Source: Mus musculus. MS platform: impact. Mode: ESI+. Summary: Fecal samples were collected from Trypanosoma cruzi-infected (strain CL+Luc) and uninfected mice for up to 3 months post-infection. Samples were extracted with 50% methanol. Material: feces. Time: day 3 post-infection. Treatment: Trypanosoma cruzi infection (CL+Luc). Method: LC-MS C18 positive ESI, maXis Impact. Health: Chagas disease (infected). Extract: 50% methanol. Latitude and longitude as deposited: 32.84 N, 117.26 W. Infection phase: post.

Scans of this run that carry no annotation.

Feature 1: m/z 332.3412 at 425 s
mz,intensity
91.060,688
135.123,58
240.273,999
241.277,79

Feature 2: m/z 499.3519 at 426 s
mz,intensity
131.075,24
397.242,11
415.255,21
433.263,45
451.275,81
452.280,20
460.299,12
481.331,17
496.316,70
496.814,30
497.326,999

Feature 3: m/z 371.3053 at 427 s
mz,intensity
93.075,472
95.091,660
107.091,508
119.090,431
121.106,644
133.106,717
135.122,677
147.122,999
149.137,527
159.122,367
161.138,644
173.139,336
175.154,316
187.152,448
189.169,315
201.170,381
215.183,595
229.200,286

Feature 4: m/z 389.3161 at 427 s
mz,intensity
95.091,239
107.091,342
109.107,288
121.106,305
133.107,280
135.122,497
147.122,554
149.138,375
159.123,248
161.136,335
175.152,345
187.152,247
201.169,299
215.184,253
229.199,273
243.214,246
261.189,311
371.299,999

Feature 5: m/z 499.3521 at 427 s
mz,intensity
105.075,17
109.105,17
117.095,19
121.107,19
131.078,73
175.131,19
415.256,34
433.267,91
451.278,142
452.283,33
460.305,57
460.808,20
467.287,23
469.373,16
496.316,214
496.816,119
497.252,36
497.325,999

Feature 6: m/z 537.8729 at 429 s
mz,intensity
87.049,260
99.089,278
103.043,329
108.093,207
117.096,999
131.076,297
132.105,333
147.071,220
175.137,411
233.178,289
303.147,274
361.186,325
419.236,310
477.276,325
504.334,220
511.339,237
535.308,482
536.294,258

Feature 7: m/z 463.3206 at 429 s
mz,intensity
95.091,141
119.090,65
121.107,74
131.074,456
133.106,66
151.080,999
152.083,84
161.135,159
165.096,460
177.098,167
189.094,71
191.113,217
203.111,74
205.126,97
219.143,68
403.239,64
460.344,61
461.281,74

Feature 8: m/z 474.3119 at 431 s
mz,intensity
95.091,286
105.077,156
119.090,172
121.106,315
131.079,183
133.108,226
135.123,156
151.082,219
165.095,999
166.102,201
175.139,201
177.098,210
191.108,158
203.112,220
205.126,246
230.122,210
438.296,545
438.795,418

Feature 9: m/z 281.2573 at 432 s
mz,intensity
81.075,279
83.056,203
83.090,152
93.077,198
95.091,363
97.034,199
107.089,189
109.070,279
109.109,174
111.050,167
121.106,256
125.066,149
135.122,171
137.101,160
211.174,365
223.173,253
225.189,999
239.208,157

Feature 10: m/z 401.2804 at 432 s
mz,intensity
93.076,37
95.092,50
107.091,31
123.084,66
135.121,76
137.064,33
145.106,34
147.123,54
149.138,45
151.080,999
152.085,134
161.136,30
177.096,115
189.094,46
191.110,268
192.114,52
201.168,31
205.126,87

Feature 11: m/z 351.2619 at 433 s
mz,intensity
121.036,57
123.049,999
124.052,83
151.046,74
151.081,100
349.237,48
349.273,83

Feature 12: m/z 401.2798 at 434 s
mz,intensity
81.076,37
95.091,46
109.106,31
121.107,28
123.086,52
133.107,38
135.122,61
149.136,48
151.080,999
152.085,112
163.119,25
177.095,90
177.133,36
189.099,33
191.111,344
192.115,38
203.112,26
205.125,110

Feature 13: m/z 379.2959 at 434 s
mz,intensity
81.076,42
95.092,45
111.049,48
123.049,999
124.053,101
133.070,28
137.066,99
149.063,33
151.081,64
152.084,25
163.079,28
249.189,26
333.284,118
334.286,30
361.278,201
362.283,35

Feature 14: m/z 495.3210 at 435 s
mz,intensity
98.990,291
107.093,219
116.075,681
121.107,269
155.017,999
165.097,267
166.103,207
175.146,195
205.126,247
447.303,245
477.315,324
479.345,280
492.287,269
493.295,573
493.336,320

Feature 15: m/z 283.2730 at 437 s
mz,intensity
69.076,139
81.076,196
83.092,269
93.076,281
95.091,255
97.071,220
97.108,248
107.091,212
109.107,243
121.107,304
125.101,132
135.122,492
139.118,147
149.138,326
163.153,197
177.168,158
225.190,174
281.251,999

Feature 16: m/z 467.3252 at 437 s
mz,intensity
107.084,27
119.086,34
123.085,26
149.099,30
151.079,155
152.086,29
165.094,42
172.056,35
177.097,33
194.134,52
261.183,35
315.232,36
317.249,999
318.253,235
465.228,28
465.301,74

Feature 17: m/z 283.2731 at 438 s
mz,intensity
69.076,377
79.061,315
81.076,514
83.092,733
93.076,711
95.091,839
97.071,565
97.107,667
107.091,885
109.106,412
121.106,999
125.102,335
135.122,961
139.117,353
149.137,755
153.133,279
163.153,310
281.251,445

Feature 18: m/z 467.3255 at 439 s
mz,intensity
126.068,24
149.102,36
151.081,76
152.085,39
173.064,22
193.121,21
194.133,91
261.184,39
295.172,26
315.235,37
317.248,999
318.252,218
319.253,21
357.226,20
423.254,23
465.299,199

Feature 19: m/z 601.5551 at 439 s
mz,intensity
125.101,82
135.122,105
139.117,126
149.137,139
153.132,160
157.127,85
163.153,102
167.148,118
171.143,82
181.164,100
195.180,98
199.174,87
247.246,453
248.249,91
265.257,716
266.261,179
283.268,999
284.270,188

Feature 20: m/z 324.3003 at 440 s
mz,intensity
62.068,180
67.061,187
79.060,175
81.076,749
91.059,139
93.076,354
95.091,999
105.075,191
107.091,187
109.107,436
119.091,159
121.106,210
123.121,172
133.106,210
135.122,148
147.122,167
306.283,833
307.270,226

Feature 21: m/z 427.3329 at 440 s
mz,intensity
95.091,54
109.107,59
123.120,49
133.107,37
135.121,38
145.106,42
151.081,999
152.084,89
153.132,32
159.123,44
165.096,172
177.095,67
191.112,220
192.117,41
205.125,94
339.225,127
357.236,73
375.244,32

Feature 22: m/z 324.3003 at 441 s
mz,intensity
62.068,175
67.061,295
79.061,214
81.076,718
91.059,170
93.076,262
95.091,999
105.075,171
107.091,169
109.106,441
119.091,200
121.107,182
123.122,196
133.107,210
147.123,143
186.226,250
306.282,665
307.269,159

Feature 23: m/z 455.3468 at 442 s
mz,intensity
105.074,94
107.090,74
109.104,184
115.042,999
133.108,95
147.121,95
149.137,68
151.080,105
159.120,75
161.137,144
165.097,198
199.143,68
201.169,73
203.181,91
363.292,137
364.292,59
439.360,59
453.258,91

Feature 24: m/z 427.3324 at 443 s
mz,intensity
109.107,92
123.085,59
133.106,71
135.122,50
147.123,119
151.080,999
152.084,151
161.137,115
165.095,124
173.135,63
175.152,56
177.096,94
189.170,63
191.111,328
192.114,68
205.128,109
339.223,98
357.233,95

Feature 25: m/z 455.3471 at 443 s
mz,intensity
93.076,90
95.096,73
107.093,90
109.107,138
115.042,999
121.107,199
123.122,107
133.104,162
135.122,169
149.137,122
159.120,138
161.137,104
165.096,182
189.166,72
191.114,81
205.126,76
363.288,107
453.266,177

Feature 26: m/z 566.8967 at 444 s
mz,intensity
103.044,198
117.096,332
118.100,115
126.029,106
147.068,147
157.127,164
165.096,999
166.098,118
175.137,359
233.180,292
313.204,113
419.228,237
477.266,139
478.267,117
535.309,137
540.359,185
540.869,173
564.381,107

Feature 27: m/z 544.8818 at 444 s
mz,intensity
87.052,208
99.085,300
103.044,365
108.093,214
117.096,999
131.076,205
157.124,200
175.136,622
233.177,237
236.074,255
313.200,197
375.200,400
433.252,353
487.322,205
518.343,451
518.846,199
543.326,275
543.364,319

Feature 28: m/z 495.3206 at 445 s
mz,intensity
98.989,117
117.095,111
131.074,226
155.018,161
165.097,194
177.167,89
327.172,96
327.238,102
403.234,94
493.295,999

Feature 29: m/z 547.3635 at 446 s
mz,intensity
87.050,256
103.045,191
104.111,174
107.091,137
115.080,197
117.095,329
157.126,135
175.137,329
184.079,999
236.077,333
313.202,143
375.201,302
433.244,241
487.276,227
491.281,185
518.348,169
523.322,127
545.343,260

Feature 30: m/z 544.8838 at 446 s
mz,intensity
87.051,269
99.086,560
103.045,999
117.096,924
131.072,315
157.128,323
161.085,243
175.138,754
375.198,390
389.250,254
433.244,598
487.277,269
491.282,609
508.349,289
518.342,494
542.301,399
543.295,315
543.364,904
